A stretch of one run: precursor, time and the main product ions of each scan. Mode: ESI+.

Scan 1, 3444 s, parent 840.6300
m/z & I(rel) [%] \\
184.0166 & 100 \\
185.0177 & 22 \\
185.9896 & 5 \\
655.6525 & 83 \\
781.6641 & 5 \\
782.8206 & 5 \\

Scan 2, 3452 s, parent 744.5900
m/z & I(rel) [%] \\
184.0439 & 100 \\
504.4094 & 8 \\
603.6107 & 65 \\
684.6058 & 20 \\
685.5743 & 12 \\

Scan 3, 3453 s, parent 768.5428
m/z & I(rel) [%] \\
627.5955 & 100 \\
628.4041 & 4 \\
708.6227 & 4 \\
709.5660 & 54 \\
725.5497 & 28 \\

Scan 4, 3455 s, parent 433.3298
m/z & I(rel) [%] \\
99.0364 & 12 \\
127.0340 & 59 \\
141.0619 & 59 \\
148.9247 & 21 \\
208.9915 & 4 \\
210.9292 & 5 \\
275.1227 & 81 \\
289.0891 & 100 \\
293.1708 & 33 \\
307.2101 & 26 \\
318.9557 & 6 \\
320.9464 & 39 \\
322.0813 & 5 \\
322.9185 & 33 \\
415.4026 & 21 \\
416.3486 & 6 \\
423.8534 & 12 \\

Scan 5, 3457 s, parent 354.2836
m/z & I(rel) [%] \\
103.0754 & 100 \\
175.0675 & 75 \\
336.1829 & 6 \\
337.2398 & 33 \\

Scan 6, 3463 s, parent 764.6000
m/z & I(rel) [%] \\
184.0286 & 100 \\
185.0050 & 29 \\
186.0020 & 7 \\
721.6801 & 5 \\

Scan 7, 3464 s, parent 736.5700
m/z & I(rel) [%] \\
184.0722 & 100 \\
185.0760 & 24 \\
186.0767 & 10 \\
266.2830 & 8 \\
294.3136 & 7 \\

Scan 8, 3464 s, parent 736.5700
m/z & I(rel) [%] \\
184.0127 & 100 \\
185.0078 & 27 \\
185.9961 & 11 \\

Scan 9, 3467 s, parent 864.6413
m/z & I(rel) [%] \\
184.0018 & 100 \\
679.6941 & 19 \\
777.6910 & 4 \\
782.6912 & 18 \\
804.7188 & 5 \\
805.6171 & 13 \\
846.8232 & 7 \\

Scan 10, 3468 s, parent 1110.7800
m/z & I(rel) [%] \\
512.7011 & 4 \\
606.7019 & 34 \\
624.6556 & 100 \\
743.6152 & 4 \\
786.8014 & 24 \\
948.7720 & 44 \\
1011.6971 & 13 \\
1050.8741 & 8 \\
1092.2415 & 7 \\
1093.0067 & 34 \\

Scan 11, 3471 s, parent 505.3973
m/z & I(rel) [%] \\
221.1700 & 8 \\
281.0201 & 8 \\
286.1964 & 7 \\
323.3496 & 6 \\
330.6740 & 8 \\
424.1759 & 6 \\
443.4185 & 6 \\
445.4058 & 20 \\
447.3772 & 14 \\
448.3606 & 8 \\
459.4235 & 7 \\
460.3010 & 29 \\
461.5223 & 13 \\
469.5219 & 7 \\
487.4159 & 100 \\
488.4117 & 11 \\
489.1837 & 11 \\
497.0247 & 7 \\

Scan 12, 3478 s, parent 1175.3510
m/z & I(rel) [%] \\
266.9659 & 22 \\
283.0378 & 24 \\
342.0149 & 34 \\
342.9802 & 18 \\
355.1254 & 96 \\
356.0876 & 46 \\
357.1586 & 70 \\
371.1071 & 19 \\
429.1678 & 100 \\
430.1915 & 80 \\
431.1038 & 67 \\
445.1495 & 26 \\
446.1912 & 45 \\
503.0963 & 66 \\
504.1814 & 33 \\
505.1772 & 30 \\
872.8187 & 18 \\
1113.3387 & 50 \\

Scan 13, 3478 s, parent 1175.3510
m/z & I(rel) [%] \\
281.0253 & 40 \\
282.0395 & 13 \\
325.0543 & 16 \\
340.9468 & 43 \\
342.0212 & 14 \\
355.2123 & 76 \\
356.1255 & 50 \\
371.1011 & 24 \\
372.2010 & 11 \\
429.1365 & 100 \\
430.0638 & 72 \\
445.1585 & 22 \\
446.1107 & 15 \\
503.2864 & 36 \\
504.1556 & 32 \\
946.4784 & 10 \\
1111.7501 & 16 \\
1112.4634 & 34 \\

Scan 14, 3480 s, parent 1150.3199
m/z & I(rel) [%] \\
341.0748 & 6 \\
342.0300 & 5 \\
355.1065 & 10 \\
356.0789 & 4 \\
357.1383 & 11 \\
429.1129 & 9 \\
430.1745 & 8 \\
431.0989 & 16 \\
432.0812 & 7 \\
505.1890 & 7 \\
1115.2727 & 100 \\

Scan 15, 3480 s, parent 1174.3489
m/z & I(rel) [%] \\
266.9692 & 12 \\
281.0812 & 27 \\
325.1219 & 5 \\
341.0440 & 31 \\
355.0883 & 77 \\
371.1265 & 15 \\
415.1026 & 4 \\
429.1026 & 100 \\
445.1988 & 18 \\
503.1573 & 30 \\
577.1406 & 4 \\
1111.2461 & 31 \\

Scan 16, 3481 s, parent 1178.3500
m/z & I(rel) [%] \\
269.0676 & 22 \\
281.0624 & 31 \\
324.9960 & 20 \\
341.0280 & 31 \\
342.0948 & 26 \\
343.1005 & 22 \\
355.1324 & 67 \\
356.1049 & 84 \\
357.0387 & 28 \\
371.1558 & 20 \\
373.1372 & 21 \\
429.1662 & 71 \\
430.0902 & 54 \\
431.0618 & 97 \\
432.0634 & 35 \\
505.1920 & 29 \\
1114.3110 & 26 \\
1115.3655 & 100 \\

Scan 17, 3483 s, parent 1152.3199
m/z & I(rel) [%] \\
355.1053 & 9 \\
356.1349 & 8 \\
357.0444 & 10 \\
431.1731 & 14 \\
1116.1923 & 15 \\
1117.3107 & 100 \\

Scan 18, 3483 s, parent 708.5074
m/z & I(rel) [%] \\
184.0722 & 12 \\
439.2017 & 6 \\
495.2634 & 79 \\
551.3254 & 100 \\
607.3879 & 52 \\
663.4497 & 9 \\

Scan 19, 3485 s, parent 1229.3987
m/z & I(rel) [%] \\
754.8613 & 48 \\
755.5461 & 50 \\
760.7429 & 22 \\
793.3944 & 33 \\
806.5608 & 53 \\
810.8698 & 34 \\
896.5911 & 64 \\
897.6172 & 23 \\
907.9493 & 31 \\
987.7018 & 37 \\
1015.9033 & 35 \\
1039.9193 & 77 \\
1054.8521 & 20 \\
1056.3013 & 29 \\
1102.1479 & 23 \\
1173.9326 & 31 \\
1174.8706 & 40 \\
1212.1637 & 100 \\

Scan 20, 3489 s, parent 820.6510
m/z & I(rel) [%] \\
184.0381 & 60 \\
478.4122 & 4 \\
635.6943 & 22 \\
677.8154 & 7 \\
678.6479 & 17 \\
679.6560 & 100 \\
697.6959 & 6 \\
757.8420 & 6 \\
759.9857 & 8 \\
760.6498 & 54 \\
761.6434 & 59 \\
762.7169 & 62 \\
775.9729 & 8 \\
776.7002 & 20 \\
777.6571 & 46 \\
801.8048 & 5 \\
802.7871 & 14 \\
803.8497 & 6 \\

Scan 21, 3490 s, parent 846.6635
m/z & I(rel) [%] \\
184.0288 & 33 \\
562.3217 & 12 \\
564.2897 & 13 \\
605.7115 & 8 \\
639.5927 & 8 \\
640.3638 & 11 \\
641.4474 & 10 \\
661.6918 & 92 \\
705.6414 & 100 \\
723.4626 & 9 \\
783.8268 & 15 \\
786.8898 & 23 \\
787.6406 & 67 \\
788.7563 & 18 \\
801.8094 & 16 \\
803.7410 & 23 \\
828.6948 & 37 \\
829.6956 & 9 \\

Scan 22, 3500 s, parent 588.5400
m/z & I(rel) [%] \\
262.2388 & 65 \\
280.3082 & 7 \\
313.2803 & 10 \\
314.2966 & 25 \\
315.3459 & 19 \\
525.5609 & 4 \\
553.5695 & 39 \\
558.6583 & 14 \\
570.6701 & 100 \\
571.5803 & 31 \\

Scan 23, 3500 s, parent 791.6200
m/z & I(rel) [%] \\
184.0724 & 100 \\
185.0760 & 30 \\
186.0768 & 21 \\

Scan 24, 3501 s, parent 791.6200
m/z & I(rel) [%] \\
184.0194 & 100 \\
185.0156 & 33 \\
186.0103 & 19 \\
650.6243 & 11 \\
747.6840 & 6 \\
748.6204 & 12 \\

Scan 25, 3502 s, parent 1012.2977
m/z & I(rel) [%] \\
281.1093 & 63 \\
282.0488 & 11 \\
341.0756 & 34 \\
342.0889 & 20 \\
355.1350 & 26 \\
356.1262 & 11 \\
372.0902 & 11 \\
429.1305 & 34 \\
430.2133 & 36 \\
444.9988 & 12 \\
503.2274 & 31 \\
504.2083 & 31 \\
721.2777 & 13 \\
953.5054 & 19 \\
963.6576 & 14 \\
964.2980 & 100 \\
978.6251 & 34 \\
995.9198 & 22 \\

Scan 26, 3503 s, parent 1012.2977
m/z & I(rel) [%] \\
267.0931 & 14 \\
281.1493 & 31 \\
341.1278 & 44 \\
355.0692 & 34 \\
371.2395 & 21 \\
429.1813 & 84 \\
445.1174 & 9 \\
503.1374 & 97 \\
593.1934 & 11 \\
781.8977 & 7 \\
924.0829 & 12 \\
956.7006 & 15 \\
962.7742 & 36 \\
963.4053 & 100 \\
976.1940 & 8 \\
977.3915 & 26 \\
994.2372 & 28 \\
995.2512 & 20 \\

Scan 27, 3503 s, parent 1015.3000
m/z & I(rel) [%] \\
281.0219 & 15 \\
357.1351 & 17 \\
429.9731 & 48 \\
431.1559 & 37 \\
432.0369 & 18 \\
503.1558 & 17 \\
504.2068 & 21 \\
505.2223 & 26 \\
506.2921 & 16 \\
590.4918 & 14 \\
784.5875 & 16 \\
811.7906 & 20 \\
928.1786 & 13 \\
959.9033 & 12 \\
966.3524 & 100 \\
980.3301 & 23 \\
996.9314 & 16 \\
997.8434 & 13 \\

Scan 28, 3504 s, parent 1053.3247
m/z & I(rel) [%] \\
266.9657 & 34 \\
307.3440 & 38 \\
428.3209 & 47 \\
575.6569 & 34 \\
602.5695 & 40 \\
721.3945 & 38 \\
751.8773 & 55 \\
802.7003 & 61 \\
815.7758 & 43 \\
865.7534 & 45 \\
965.9950 & 51 \\
992.1611 & 50 \\
995.0604 & 33 \\
1009.0497 & 63 \\
1018.1960 & 37 \\
1036.0391 & 56 \\
1036.9457 & 100 \\
1038.2930 & 56 \\

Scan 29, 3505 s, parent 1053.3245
m/z & I(rel) [%] \\
369.8550 & 20 \\
609.3367 & 22 \\
711.4498 & 28 \\
725.6815 & 27 \\
772.7001 & 34 \\
820.2083 & 25 \\
828.0284 & 29 \\
878.1267 & 31 \\
924.8329 & 34 \\
936.0773 & 19 \\
972.3970 & 25 \\
993.4691 & 28 \\
995.9825 & 29 \\
1007.9685 & 20 \\
1018.9719 & 32 \\
1026.5710 & 23 \\
1035.0372 & 65 \\
1035.9563 & 100 \\

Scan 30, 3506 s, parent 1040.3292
m/z & I(rel) [%] \\
250.9786 & 5 \\
267.0388 & 10 \\
280.9608 & 43 \\
341.0417 & 25 \\
355.0094 & 42 \\
371.1326 & 28 \\
415.0396 & 7 \\
429.0691 & 100 \\
445.2859 & 14 \\
503.1813 & 69 \\
503.9911 & 6 \\
577.0129 & 6 \\
781.9261 & 5 \\
962.7965 & 14 \\
963.4215 & 17 \\
977.4701 & 17 \\
1021.9307 & 10 \\
1022.5564 & 15 \\

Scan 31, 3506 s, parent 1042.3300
m/z & I(rel) [%] \\
221.1369 & 35 \\
281.0741 & 94 \\
313.2440 & 33 \\
341.0245 & 73 \\
355.1635 & 85 \\
357.0222 & 42 \\
371.2857 & 44 \\
429.2155 & 100 \\
430.4956 & 38 \\
431.1662 & 64 \\
445.2045 & 58 \\
503.4453 & 62 \\
504.2492 & 58 \\
505.2082 & 90 \\
827.0424 & 35 \\
964.7389 & 88 \\
979.4594 & 56 \\
1023.9631 & 48 \\

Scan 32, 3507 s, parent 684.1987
m/z & I(rel) [%] \\
149.0443 & 31 \\
167.0547 & 8 \\
221.0835 & 38 \\
223.0627 & 6 \\
225.0419 & 31 \\
239.0939 & 19 \\
281.0501 & 14 \\
285.0085 & 23 \\
299.0606 & 17 \\
341.0167 & 65 \\
355.0687 & 60 \\
359.0272 & 100 \\
400.9833 & 12 \\
418.9939 & 7 \\
429.0873 & 38 \\
475.0015 & 6 \\

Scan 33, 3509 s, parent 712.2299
m/z & I(rel) [%] \\
266.2827 & 100 \\
294.3142 & 16 \\

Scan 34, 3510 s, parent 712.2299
m/z & I(rel) [%] \\
266.2283 & 100 \\
294.2812 & 25 \\
429.1796 & 30 \\
439.5256 & 6 \\
558.7717 & 6 \\
565.5289 & 8 \\
577.3584 & 5 \\
587.6378 & 8 \\
591.6465 & 5 \\
593.0330 & 15 \\
613.5848 & 9 \\
624.7020 & 6 \\
653.5270 & 6 \\
665.7222 & 6 \\
666.6324 & 33 \\
667.6317 & 27 \\
693.7010 & 20 \\
694.6676 & 17 \\

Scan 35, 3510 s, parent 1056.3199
m/z & I(rel) [%] \\
281.1562 & 18 \\
355.0632 & 32 \\
433.2340 & 100 \\
434.3898 & 17 \\
435.1262 & 18 \\
473.4357 & 15 \\
626.6763 & 15 \\
645.6580 & 31 \\
646.5939 & 24 \\
709.5801 & 12 \\
743.7175 & 17 \\
771.5078 & 15 \\
782.7330 & 15 \\
873.7689 & 19 \\
874.8940 & 15 \\
931.9253 & 22 \\
1037.9568 & 28 \\
1039.1476 & 56 \\

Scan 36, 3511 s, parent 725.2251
m/z & I(rel) [%] \\
361.2957 & 11 \\
362.2953 & 7 \\
364.2626 & 35 \\
365.2811 & 14 \\
579.6876 & 9 \\
600.7013 & 20 \\
601.6160 & 100 \\
624.5609 & 4 \\
627.6353 & 8 \\
666.6021 & 14 \\
679.6366 & 5 \\
680.5800 & 8 \\
681.5577 & 37 \\
682.5837 & 17 \\
706.5735 & 8 \\
707.6909 & 11 \\

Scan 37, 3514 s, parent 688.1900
m/z & I(rel) [%] \\
149.0442 & 42 \\
221.0833 & 37 \\
223.0794 & 28 \\
225.0420 & 28 \\
227.0379 & 27 \\
342.0163 & 22 \\
343.0140 & 58 \\
344.0147 & 25 \\
345.0117 & 26 \\
356.0688 & 21 \\
357.0661 & 57 \\
358.0666 & 23 \\
359.0315 & 31 \\
360.0271 & 35 \\
361.0243 & 100 \\
362.0250 & 45 \\
363.0214 & 42 \\
431.0853 & 28 \\

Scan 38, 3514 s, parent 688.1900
m/z & I(rel) [%] \\
340.9775 & 6 \\
342.0015 & 6 \\
342.9785 & 17 \\
343.9990 & 6 \\
345.0560 & 7 \\
355.0409 & 4 \\
356.0741 & 7 \\
357.0602 & 22 \\
358.0781 & 11 \\
359.0608 & 9 \\
429.1242 & 16 \\
430.1318 & 26 \\
431.1093 & 100 \\
432.0868 & 56 \\
433.1220 & 89 \\
670.9641 & 5 \\
671.6487 & 9 \\

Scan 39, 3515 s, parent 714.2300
m/z & I(rel) [%] \\
266.3275 & 50 \\
294.3158 & 21 \\
309.3691 & 100 \\
429.2181 & 15 \\
430.2607 & 10 \\
431.2511 & 20 \\
454.5035 & 8 \\
559.6589 & 9 \\
560.5475 & 10 \\
573.6294 & 8 \\
611.4663 & 9 \\
616.6983 & 7 \\
618.1340 & 7 \\
654.5072 & 9 \\
669.5911 & 11 \\
696.0337 & 39 \\
696.8253 & 20 \\
697.7130 & 43 \\

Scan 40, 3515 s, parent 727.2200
m/z & I(rel) [%] \\
364.2692 & 26 \\
365.3193 & 29 \\
414.3980 & 11 \\
580.6732 & 16 \\
586.6526 & 18 \\
601.6443 & 11 \\
602.6914 & 74 \\
603.6969 & 27 \\
607.7223 & 9 \\
628.7203 & 13 \\
629.6961 & 56 \\
667.5908 & 12 \\
668.6670 & 18 \\
682.6472 & 15 \\
683.6301 & 100 \\
684.6652 & 73 \\
708.7007 & 15 \\
709.7117 & 32 \\

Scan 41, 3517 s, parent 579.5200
m/z & I(rel) [%] \\
135.0358 & 10 \\
136.0399 & 8 \\
149.1514 & 9 \\
151.1159 & 8 \\
239.2021 & 44 \\
240.1903 & 49 \\
241.3018 & 12 \\
247.2023 & 18 \\
248.2942 & 24 \\
265.2202 & 81 \\
266.2103 & 100 \\
267.1902 & 33 \\
313.3340 & 14 \\
314.2717 & 20 \\
315.3389 & 10 \\
321.2905 & 13 \\
322.2754 & 21 \\
505.5733 & 10 \\

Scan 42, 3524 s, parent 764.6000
m/z & I(rel) [%] \\
124.9992 & 6 \\
184.0723 & 100 \\
185.0759 & 23 \\
186.0767 & 10 \\

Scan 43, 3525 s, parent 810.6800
m/z & I(rel) [%] \\
146.9810 & 89 \\
184.0721 & 100 \\
605.5466 & 38 \\
627.5280 & 65 \\
751.5197 & 18 \\

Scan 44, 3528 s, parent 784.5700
m/z & I(rel) [%] \\
601.6001 & 16 \\
642.6674 & 6 \\
643.6641 & 20 \\
724.8262 & 14 \\
725.5933 & 100 \\
766.7393 & 4 \\

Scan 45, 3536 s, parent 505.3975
m/z & I(rel) [%] \\
281.1421 & 9 \\
307.2719 & 8 \\
310.3827 & 7 \\
311.2755 & 9 \\
341.3940 & 8 \\
375.3141 & 10 \\
379.2912 & 8 \\
392.2935 & 8 \\
417.5015 & 15 \\
429.2698 & 10 \\
431.3308 & 8 \\
445.3317 & 26 \\
446.4296 & 11 \\
447.3459 & 17 \\
460.3558 & 43 \\
487.4719 & 100 \\
488.3972 & 27 \\
496.5070 & 15 \\

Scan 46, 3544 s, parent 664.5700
m/z & I(rel) [%] \\
288.2509 & 5 \\
311.3516 & 4 \\
341.3318 & 16 \\
342.3183 & 26 \\
343.3153 & 18 \\
362.2794 & 4 \\
552.4196 & 15 \\
607.4864 & 12 \\
608.4703 & 100 \\
609.1040 & 5 \\
629.7040 & 21 \\
646.7211 & 10 \\
647.6334 & 70 \\

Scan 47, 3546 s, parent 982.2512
m/z & I(rel) [%] \\
267.0509 & 15 \\
281.0697 & 26 \\
341.0153 & 48 \\
355.1259 & 64 \\
371.0681 & 100 \\
415.3771 & 10 \\
429.2298 & 46 \\
431.3364 & 27 \\
433.3276 & 99 \\
434.2095 & 14 \\
445.1753 & 70 \\
503.2174 & 17 \\
519.3768 & 13 \\
835.9290 & 11 \\
836.7410 & 17 \\
900.8372 & 9 \\
963.8813 & 41 \\
964.8142 & 32 \\

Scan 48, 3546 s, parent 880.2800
m/z & I(rel) [%] \\
223.0626 & 7 \\
237.0782 & 100 \\
238.0787 & 25 \\
239.0748 & 23 \\

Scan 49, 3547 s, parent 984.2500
m/z & I(rel) [%] \\
281.0756 & 85 \\
282.1050 & 34 \\
341.1443 & 39 \\
355.1600 & 60 \\
356.2127 & 56 \\
357.1524 & 50 \\
371.1806 & 100 \\
372.0621 & 55 \\
373.0952 & 33 \\
429.2283 & 46 \\
430.2357 & 41 \\
445.1231 & 60 \\
446.2486 & 29 \\
447.1726 & 62 \\
519.1953 & 30 \\
940.2278 & 31 \\
965.8735 & 72 \\
966.9049 & 62 \\

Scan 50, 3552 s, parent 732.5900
m/z & I(rel) [%] \\
184.0317 & 61 \\
339.3146 & 5 \\
340.3349 & 9 \\
341.3140 & 5 \\
364.2866 & 17 \\
365.3021 & 23 \\
366.2884 & 12 \\
367.3168 & 5 \\
368.3454 & 7 \\
369.3425 & 5 \\
392.3266 & 22 \\
393.3222 & 35 \\
394.3287 & 22 \\
591.6558 & 100 \\
714.6560 & 19 \\

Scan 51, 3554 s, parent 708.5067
m/z & I(rel) [%] \\
184.0722 & 22 \\
185.0760 & 6 \\
439.2011 & 4 \\
495.2633 & 61 \\
551.3254 & 100 \\
607.3881 & 66 \\
663.4500 & 15 \\

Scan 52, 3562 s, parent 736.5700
m/z & I(rel) [%] \\
124.9994 & 7 \\
184.0725 & 100 \\
185.0762 & 25 \\
186.0769 & 11 \\

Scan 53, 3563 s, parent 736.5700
m/z & I(rel) [%] \\
183.9748 & 100 \\
184.9772 & 31 \\
185.9859 & 13 \\
612.5941 & 34 \\
718.6580 & 4 \\

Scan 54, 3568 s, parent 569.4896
m/z & I(rel) [%] \\
159.1415 & 8 \\
177.1663 & 6 \\
191.1567 & 7 \\
213.1924 & 6 \\
215.2122 & 31 \\
267.1879 & 79 \\
285.1856 & 69 \\
303.3280 & 6 \\
439.4187 & 7 \\
481.2941 & 6 \\
506.5129 & 7 \\
509.3620 & 8 \\
512.3997 & 6 \\
513.5504 & 11 \\
524.2828 & 7 \\
551.5321 & 100 \\
552.5604 & 9 \\
560.1942 & 9 \\

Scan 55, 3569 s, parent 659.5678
m/z & I(rel) [%] \\
266.1709 & 11 \\
321.3358 & 9 \\
336.3032 & 27 \\
377.4141 & 8 \\
545.6281 & 6 \\
551.6286 & 13 \\
561.6710 & 10 \\
569.6319 & 15 \\
571.5394 & 13 \\
585.5815 & 12 \\
597.7386 & 8 \\
599.6083 & 27 \\
601.6149 & 15 \\
614.5914 & 7 \\
623.4984 & 11 \\
624.5045 & 9 \\
641.5788 & 100 \\
642.6562 & 24 \\

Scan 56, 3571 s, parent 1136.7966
m/z & I(rel) [%] \\
632.6844 & 34 \\
650.6848 & 7 \\
784.8267 & 4 \\
794.7173 & 5 \\
956.8719 & 12 \\
974.8400 & 9 \\
1078.9672 & 4 \\
1117.9574 & 7 \\
1118.9039 & 100 \\
1119.7336 & 7 \\

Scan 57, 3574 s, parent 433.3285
m/z & I(rel) [%] \\
85.1097 & 33 \\
99.0494 & 12 \\
127.0354 & 53 \\
141.0255 & 62 \\
148.9943 & 15 \\
238.9453 & 6 \\
275.0536 & 100 \\
289.1297 & 89 \\
293.1051 & 30 \\
307.1819 & 19 \\
318.9872 & 6 \\
320.8882 & 34 \\
322.9068 & 27 \\
415.3767 & 14 \\
416.3300 & 11 \\

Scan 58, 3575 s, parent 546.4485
m/z & I(rel) [%] \\
261.0379 & 7 \\
275.0884 & 10 \\
276.1258 & 100 \\
447.2393 & 52 \\
483.3622 & 6 \\
487.3192 & 6 \\
488.2896 & 5 \\
490.4370 & 20 \\
501.3774 & 7 \\
511.4201 & 5 \\
528.4619 & 31 \\
529.4226 & 39 \\
530.1057 & 5 \\

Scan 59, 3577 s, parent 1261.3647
m/z & I(rel) [%] \\
631.7524 & 6 \\
725.5946 & 6 \\
784.6809 & 8 \\
797.2777 & 7 \\
798.9722 & 6 \\
954.2797 & 8 \\
955.7467 & 19 \\
957.0208 & 8 \\
960.3588 & 8 \\
1033.0551 & 6 \\
1092.0308 & 6 \\
1191.0564 & 8 \\
1218.1067 & 10 \\
1230.4614 & 8 \\
1231.0851 & 7 \\
1241.3414 & 12 \\
1243.9106 & 46 \\
1244.9067 & 100 \\

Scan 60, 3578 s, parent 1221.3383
m/z & I(rel) [%] \\
575.1204 & 45 \\
673.5541 & 57 \\
783.6947 & 35 \\
788.7966 & 49 \\
803.3068 & 27 \\
898.0415 & 26 \\
911.8773 & 33 \\
1003.7332 & 31 \\
1004.8539 & 38 \\
1108.1417 & 32 \\
1108.9487 & 59 \\
1150.2394 & 25 \\
1162.3219 & 40 \\
1164.3401 & 28 \\
1176.0720 & 31 \\
1187.4441 & 100 \\
1203.9786 & 64 \\
1204.8865 & 93 \\

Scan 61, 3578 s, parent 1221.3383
m/z & I(rel) [%] \\
711.8716 & 23 \\
812.5015 & 21 \\
820.7118 & 25 \\
860.4604 & 31 \\
868.7405 & 27 \\
942.8148 & 27 \\
969.7694 & 26 \\
1038.1449 & 30 \\
1075.9822 & 22 \\
1103.7476 & 34 \\
1134.1036 & 24 \\
1141.8257 & 25 \\
1159.4945 & 54 \\
1179.1571 & 49 \\
1186.6405 & 66 \\
1203.3282 & 100 \\
1204.1492 & 32 \\
1205.5717 & 22 \\

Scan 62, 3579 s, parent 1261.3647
m/z & I(rel) [%] \\
413.2768 & 6 \\
511.5943 & 6 \\
665.6399 & 10 \\
768.7200 & 5 \\
773.5576 & 6 \\
784.7882 & 10 \\
814.7273 & 7 \\
955.7609 & 11 \\
970.0920 & 18 \\
976.2578 & 6 \\
1067.9703 & 7 \\
1088.0726 & 7 \\
1202.1816 & 16 \\
1204.2971 & 8 \\
1208.1564 & 8 \\
1225.2328 & 15 \\
1243.6688 & 100 \\
1244.4082 & 10 \\

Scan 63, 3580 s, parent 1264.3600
m/z & I(rel) [%] \\
487.4561 & 16 \\
748.8897 & 14 \\
751.6240 & 22 \\
900.0571 & 17 \\
911.3123 & 17 \\
917.8871 & 28 \\
941.3964 & 24 \\
956.7885 & 36 \\
965.0474 & 18 \\
1080.8193 & 14 \\
1102.0516 & 24 \\
1104.4897 & 15 \\
1115.9423 & 19 \\
1118.3574 & 18 \\
1153.0575 & 31 \\
1205.2570 & 23 \\
1208.7473 & 17 \\
1246.0088 & 100 \\

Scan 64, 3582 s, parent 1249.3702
m/z & I(rel) [%] \\
267.0172 & 19 \\
282.1791 & 32 \\
325.1423 & 20 \\
326.1927 & 42 \\
341.0179 & 22 \\
355.0752 & 23 \\
356.2499 & 53 \\
429.1329 & 46 \\
430.0281 & 56 \\
431.2556 & 45 \\
445.2032 & 19 \\
447.3115 & 25 \\
503.2138 & 32 \\
504.2029 & 21 \\
505.0594 & 22 \\
521.3700 & 18 \\
995.4855 & 22 \\
1187.5466 & 100 \\

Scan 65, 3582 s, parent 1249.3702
m/z & I(rel) [%] \\
281.1265 & 53 \\
282.0352 & 17 \\
341.0644 & 19 \\
355.0820 & 100 \\
356.1642 & 31 \\
429.1320 & 90 \\
430.2101 & 40 \\
503.2604 & 73 \\
504.1779 & 25 \\
505.4753 & 25 \\
725.7784 & 17 \\
784.8783 & 18 \\
913.1305 & 15 \\
1162.5997 & 20 \\
1175.5295 & 15 \\
1184.5490 & 23 \\
1186.1091 & 70 \\
1204.8395 & 15 \\

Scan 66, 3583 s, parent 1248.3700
m/z & I(rel) [%] \\
267.1117 & 13 \\
281.2925 & 25 \\
315.0120 & 7 \\
325.0853 & 23 \\
326.9584 & 9 \\
341.0830 & 29 \\
355.1500 & 43 \\
371.1976 & 15 \\
429.0669 & 100 \\
445.2150 & 21 \\
503.2738 & 33 \\
577.2191 & 8 \\
654.3630 & 9 \\
744.0207 & 8 \\
1117.9342 & 7 \\
1185.3026 & 47 \\
1188.7483 & 13 \\
1195.1602 & 8 \\

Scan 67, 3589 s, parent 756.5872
m/z & I(rel) [%] \\
337.2946 & 10 \\
364.2928 & 26 \\
365.3385 & 19 \\
367.3448 & 20 \\
390.3042 & 75 \\
392.3239 & 56 \\
393.3436 & 13 \\
418.3313 & 5 \\
420.3303 & 45 \\
573.5572 & 14 \\
615.6348 & 15 \\
696.7665 & 5 \\
697.5583 & 100 \\
712.6239 & 4 \\
738.6487 & 29 \\

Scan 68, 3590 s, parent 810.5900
m/z & I(rel) [%] \\
184.0036 & 5 \\
627.6134 & 20 \\
750.9539 & 13 \\
751.5781 & 100 \\
752.4050 & 4 \\

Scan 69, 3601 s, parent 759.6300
m/z & I(rel) [%] \\
184.0154 & 100 \\
618.6381 & 33 \\
661.6180 & 7 \\
700.5375 & 5 \\
741.7485 & 18 \\

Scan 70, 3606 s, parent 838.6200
m/z & I(rel) [%] \\
184.0501 & 36 \\
652.6246 & 6 \\
653.6552 & 100 \\
654.6395 & 14 \\
756.7012 & 5 \\
761.6508 & 4 \\
777.7601 & 9 \\
778.6724 & 95 \\
779.6691 & 36 \\
791.6431 & 9 \\

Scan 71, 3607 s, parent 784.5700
m/z & I(rel) [%] \\
146.9812 & 100 \\
184.0724 & 100 \\
207.9970 & 6 \\
579.5318 & 45 \\
601.5135 & 89 \\
643.5943 & 7 \\
725.5043 & 63 \\
784.5792 & 45 \\

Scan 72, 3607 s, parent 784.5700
m/z & I(rel) [%] \\
601.6108 & 16 \\
643.6829 & 17 \\
724.8075 & 16 \\
725.5988 & 100 \\

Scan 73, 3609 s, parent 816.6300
m/z & I(rel) [%] \\
183.9914 & 100 \\
184.9798 & 20 \\
185.9605 & 5 \\
631.6169 & 7 \\
675.6107 & 4 \\
756.7482 & 5 \\
757.6024 & 7 \\
773.6089 & 11 \\
797.8835 & 5 \\
798.8113 & 5 \\

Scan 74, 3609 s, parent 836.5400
m/z & I(rel) [%] \\
120.9656 & 4 \\
146.9811 & 88 \\
184.0723 & 100 \\
207.9968 & 36 \\
629.5461 & 6 \\
631.5610 & 32 \\
651.5279 & 26 \\
652.5963 & 79 \\
653.5324 & 91 \\
653.6123 & 75 \\
749.4962 & 5 \\
776.5878 & 69 \\
777.4941 & 32 \\
777.6108 & 75 \\

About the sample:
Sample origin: Mus musculus
MS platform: LTQ Orbitrap Velos
Method: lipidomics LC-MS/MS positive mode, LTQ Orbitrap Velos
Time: 1 days
Material: lung
Title: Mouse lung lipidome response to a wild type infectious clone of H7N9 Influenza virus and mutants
